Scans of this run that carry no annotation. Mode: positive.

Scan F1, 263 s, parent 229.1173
  Ion m/z        RA
===================
 118.0826         4
 136.1108         6
 142.0649         3
 146.0559         2
 153.1366         2
 170.0672        17
 182.0859         2
 183.0905       100
 184.0936        19
 185.1034         3
 199.1443         9
 200.1460         3
 227.1386        13

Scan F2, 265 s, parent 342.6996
  Ion m/z        RA
===================
 153.1364         4
 155.0791         3
 181.1325         3
 183.1479       100
 184.1505        11
 185.1627         5
 197.0987         3
 197.1260         8
 211.1430        21
 213.0858        12
 215.1390        26
 225.1208         5
 229.1541        12
 230.1127         9
 243.1328        42
 244.1358         5
 245.1840        13
 263.1492         5

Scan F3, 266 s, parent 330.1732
  Ion m/z        RA
===================
 120.0791        25
 130.0461         9
 141.1006        15
 143.1157        22
 148.0604        14
 169.0960        22
 169.1328         6
 171.1115        26
 197.1258         9
 217.1325        93
 218.1351        12
 227.1025        16
 245.1140       100
 245.1643         6
 246.1182        12
 268.1641        26
 273.1568         8
 288.1676         6

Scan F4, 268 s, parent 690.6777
  Ion m/z        RA
===================
 120.0798         6
 195.1114         6
 212.1399         4
 226.1179         5
 229.1544         6
 269.1059         7
 323.1710        10
 331.1597        12
 380.1722         4
 397.1653         5
 428.2127        38
 429.2168        10
 574.3170         5
 670.3742         5
 673.3424         5
 686.4000        11
 687.4020       100
 688.4047        49

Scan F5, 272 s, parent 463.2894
  Ion m/z        RA
===================
 118.0843        13
 120.0786         8
 129.1007        27
 183.1483         9
 197.1276        10
 198.1243        18
 215.1396        12
 226.1179       100
 227.1191        11
 228.1700         9
 231.1692        20
 243.1375        12
 339.2019        52
 340.2081         9
 361.1951         8
 371.1925         9
 438.1980         8
 453.2818        17

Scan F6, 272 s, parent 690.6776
  Ion m/z        RA
===================
 120.0794        13
 195.1115        11
 212.1377        10
 226.1174        16
 269.1051        15
 278.1507         9
 323.1702        25
 331.1609        38
 341.1815         9
 395.2257        10
 397.1631        12
 428.2129       100
 429.2131        24
 485.2413         9
 526.2690        10
 673.3397        14
 682.3512         9
 682.8526         9

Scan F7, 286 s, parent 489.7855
  Ion m/z        RA
===================
 173.1272        45
 198.1232         6
 201.1221        10
 217.1337         7
 226.1187        47
 229.1531       100
 230.1571        13
 243.1087         7
 312.1669         8
 326.2059        68
 327.2082        13
 340.1612        60
 341.1642         8
 376.1681         7
 425.2518        14
 437.2144         9
 453.2460        27
 454.2458         9

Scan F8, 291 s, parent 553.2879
  Ion m/z        RA
===================
 116.0691         6
 136.0740        16
 155.0806        11
 183.1485        13
 213.0852        15
 217.1322        14
 229.1536         5
 230.1125       100
 231.1151        12
 233.1278         7
 235.1436        15
 245.1270        11
 252.1327        11
 263.1381         9
 337.2226        33
 338.2255         6
 365.2168        20
 399.2006         7

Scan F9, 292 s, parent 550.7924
  Ion m/z        RA
===================
 133.0596         4
 136.0744        12
 155.0804         9
 183.1478        12
 213.0856        14
 217.1323        12
 230.1125       100
 231.1149        11
 235.1426        15
 245.1270        10
 252.1333        10
 263.1378         9
 337.2219        30
 338.2258         6
 360.1893         4
 365.2171        24
 366.2213         5
 399.2025         7

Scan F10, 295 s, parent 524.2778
  Ion m/z        RA
===================
 120.0794        10
 136.0745         9
 171.1479        53
 199.1411        21
 217.1324        14
 227.0981        11
 229.1526         9
 245.1128       100
 246.1137        12
 263.1390        12
 342.1836        17
 376.6841         7
 425.2075        19
 427.2673        10
 455.2634        23
 472.2905        13
 486.2740         7
 508.2369         9

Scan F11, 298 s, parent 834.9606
  Ion m/z        RA
===================
 136.0746        37
 169.1313        13
 181.0959        23
 197.1282        15
 229.1541       100
 230.1134        26
 230.1556        17
 264.1345        15
 275.1015        19
 292.1283        99
 293.1311        17
 421.1695        89
 422.1766        19
 617.2883        14
 624.8765        13
 686.3947        18
 730.3776        28
 834.9594        35

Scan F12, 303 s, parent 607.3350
  Ion m/z        RA
===================
 136.0733         7
 155.0797         5
 183.1478         7
 185.1633        10
 213.0861        10
 213.1586        13
 217.1325         7
 230.1126       100
 231.1149        11
 245.1273         7
 252.1334         5
 337.2211        20
 338.2245         5
 365.2171        15
 366.2212         4
 376.2234         4
 399.2002         5
 594.3239         5

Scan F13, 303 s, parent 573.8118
  Ion m/z        RA
===================
 171.1477        91
 199.1070        40
 199.1430        46
 217.1330        19
 227.1019        61
 229.1172        21
 245.1245        23
 292.1650        18
 326.1704        18
 342.1803        32
 344.1801        94
 345.1828        19
 426.2172        34
 455.2646        43
 472.2910        24
 474.7432       100
 475.2444        56
 486.2697        20

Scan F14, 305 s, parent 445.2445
  Ion m/z        RA
===================
 127.0844         7
 136.0741        82
 137.0780         9
 155.0802        30
 217.1328        51
 218.1360         8
 229.1531       100
 230.1561        14
 235.1430        61
 236.1467         8
 245.1276        43
 246.1301         7
 263.1384        16
 286.1744        33
 383.2279        49
 384.2306        10
 399.2013        30
 400.2041         8

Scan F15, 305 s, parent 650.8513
  Ion m/z        RA
===================
 136.0738         4
 173.1264         9
 183.1475         4
 201.1224        25
 213.0867         9
 230.1127       100
 231.1160        10
 245.1278         5
 252.1333         5
 300.1907        24
 337.2219        19
 365.2170        19
 366.2189         4
 399.2024         4
 463.2551         4
 594.3207        11
 595.3267         5
 609.3377         8

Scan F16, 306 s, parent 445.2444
  Ion m/z        RA
===================
 127.0854         8
 136.0743        97
 137.0771         9
 155.0805        31
 217.1330        54
 229.1539       100
 230.1573        13
 235.1431        54
 236.1467         8
 245.1275        47
 246.1303         6
 263.1383        15
 286.1753        31
 302.1486         7
 383.2279        44
 384.2310        11
 399.2016        30
 400.2033         8

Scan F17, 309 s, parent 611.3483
  Ion m/z        RA
===================
 148.0586         4
 169.1329         6
 197.1273        15
 229.1534         7
 245.1122       100
 246.1155        12
 247.1136         4
 296.1961        17
 342.1800         9
 355.1593         5
 395.2647         7
 401.1845         4
 455.2675         9
 472.2916         4
 492.3160         5
 555.3252         4
 583.3243        13
 584.3256         5

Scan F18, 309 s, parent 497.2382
  Ion m/z        RA
===================
 116.0689       100
 136.0740        73
 183.1468        58
 185.0564        24
 211.1414        14
 230.0781        62
 233.1283        47
 243.1083        19
 243.1484        26
 247.1023        30
 248.1338        15
 261.1226        26
 266.1121        58
 279.1344        18
 351.2028        59
 358.1351        67
 443.1552        25
 460.1804        15

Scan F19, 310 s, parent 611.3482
  Ion m/z        RA
===================
 148.0612         6
 169.1321         8
 197.1269        17
 227.1019         5
 229.1544        14
 245.1119       100
 246.1167        16
 247.1107         7
 296.1954        20
 342.1816        13
 355.1613         7
 395.2619         8
 401.1852         5
 455.2646         8
 472.2935         5
 492.3169         5
 583.3198        15
 584.3282         6

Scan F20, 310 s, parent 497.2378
  Ion m/z        RA
===================
 116.0690       100
 136.0739        65
 146.0950        14
 173.0922        21
 185.0542        20
 229.1515        18
 230.0777        54
 233.1273        46
 243.1071        13
 243.1485        50
 247.1039        35
 261.1231        28
 266.1125        17
 271.1418        19
 279.1306        19
 341.1100        14
 358.1343        61
 443.1545        15

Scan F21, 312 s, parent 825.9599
  Ion m/z        RA
===================
 199.1069         8
 227.1018        25
 230.1133        17
 296.1958        12
 331.1590        13
 344.1805       100
 345.1852        19
 395.2637        11
 397.2449         7
 472.2417         7
 583.3228        32
 584.3250        10
 608.3414         7
 626.3495        17
 707.4109        25
 708.4100        13
 725.4196        58
 726.4225        24

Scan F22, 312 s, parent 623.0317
  Ion m/z        RA
===================
 171.1494         6
 183.1485         5
 199.1422         7
 211.1434         7
 269.9395         5
 331.9526        11
 351.9621         7
 393.9690        21
 413.9734        12
 415.9740        16
 455.9888        21
 457.9813         6
 475.9940        23
 477.9885        33
 540.0052        96
 541.0094        12
 558.0171        27
 623.0318       100

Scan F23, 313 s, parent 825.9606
  Ion m/z        RA
===================
 199.1053         7
 227.1020        26
 230.1113        21
 296.1930        11
 331.1608        16
 344.1804       100
 345.1831        18
 395.2653         8
 430.2305         7
 496.3114         8
 583.3224        33
 584.3265        13
 608.3419         8
 626.3536        14
 707.4088        18
 708.4091        11
 725.4183        54
 726.4225        17

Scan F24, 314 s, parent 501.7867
  Ion m/z        RA
===================
 120.0800         8
 127.0835         6
 136.0744        28
 155.0808        20
 183.1472        10
 185.1640        57
 213.1583        30
 217.1329        33
 218.1353         7
 229.1534       100
 230.1569        14
 233.1286         9
 245.1277        29
 261.1246        13
 286.1758        24
 383.2282        41
 384.2299        10
 399.2018        14

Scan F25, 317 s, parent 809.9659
  Ion m/z        RA
===================
 195.1115         2
 200.1367         3
 228.1325         2
 263.1385        17
 264.1394         4
 360.1907       100
 361.1931        23
 362.1959         4
 459.2593         2
 555.3162         2
 638.3502         4

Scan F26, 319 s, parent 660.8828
  Ion m/z        RA
===================
 157.0954         7
 169.1333         8
 185.0908        20
 197.1267         9
 199.1058        13
 201.1226         7
 227.1017        29
 229.1154         7
 235.0920        15
 245.1140        28
 296.1942         7
 332.1431       100
 333.1466        32
 334.1506         8
 342.1787         9
 344.1803        41
 455.2634         9
 583.3206        13

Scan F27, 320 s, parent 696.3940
  Ion m/z        RA
===================
 183.1107         4
 200.1384        38
 201.1438         4
 228.1337        14
 245.1125       100
 246.1159        12
 308.1962         4
 342.1813        13
 355.1622         4
 427.2689         6
 455.2627        13
 456.2678         5
 472.2920         7
 486.2720         4
 555.3299         5
 583.3235        31
 584.3262        12
 638.3508         9

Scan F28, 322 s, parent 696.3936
  Ion m/z        RA
===================
 183.1129         7
 197.1267         4
 200.1385        36
 217.1352         4
 228.1330        15
 229.1517         7
 244.1287        10
 245.1124       100
 246.1149        12
 308.1965         4
 342.1797        13
 427.2706         4
 455.2650        13
 456.2714         5
 472.2899         7
 583.3235        26
 584.3246        10
 638.3506        10

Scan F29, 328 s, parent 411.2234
  Ion m/z        RA
===================
 102.0530         6
 127.0850        11
 155.0807        20
 167.0807        26
 169.1323       100
 170.1353        10
 195.0751        29
 197.1274        59
 213.0854        25
 215.1378        86
 216.1416         6
 241.0803        18
 254.1485        10
 272.1593        22
 310.2113        10
 338.1339        26
 367.2322        35
 409.2058        12

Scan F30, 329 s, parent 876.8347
  Ion m/z        RA
===================
 227.1006        22
 229.1167         7
 230.1116        12
 244.1326         7
 245.1126        18
 340.1579         6
 344.1798       100
 345.1809        21
 453.2435         8
 454.2433         6
 455.2647         8
 473.2696         7
 583.3218        25
 584.3267         7
 636.3517         6
 638.3500        10
 653.3582        23
 654.3671        10

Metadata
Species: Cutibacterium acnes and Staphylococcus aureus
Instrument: maXis
Sample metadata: method: C18 reversed phase, ESI positive, maXis Q-TOF; material: culture supernatant XAD16 extract; medium: BHI liquid medium; setting: anaerobic culture; strain: KPA171202 and JE2; treatment: coculture
Project: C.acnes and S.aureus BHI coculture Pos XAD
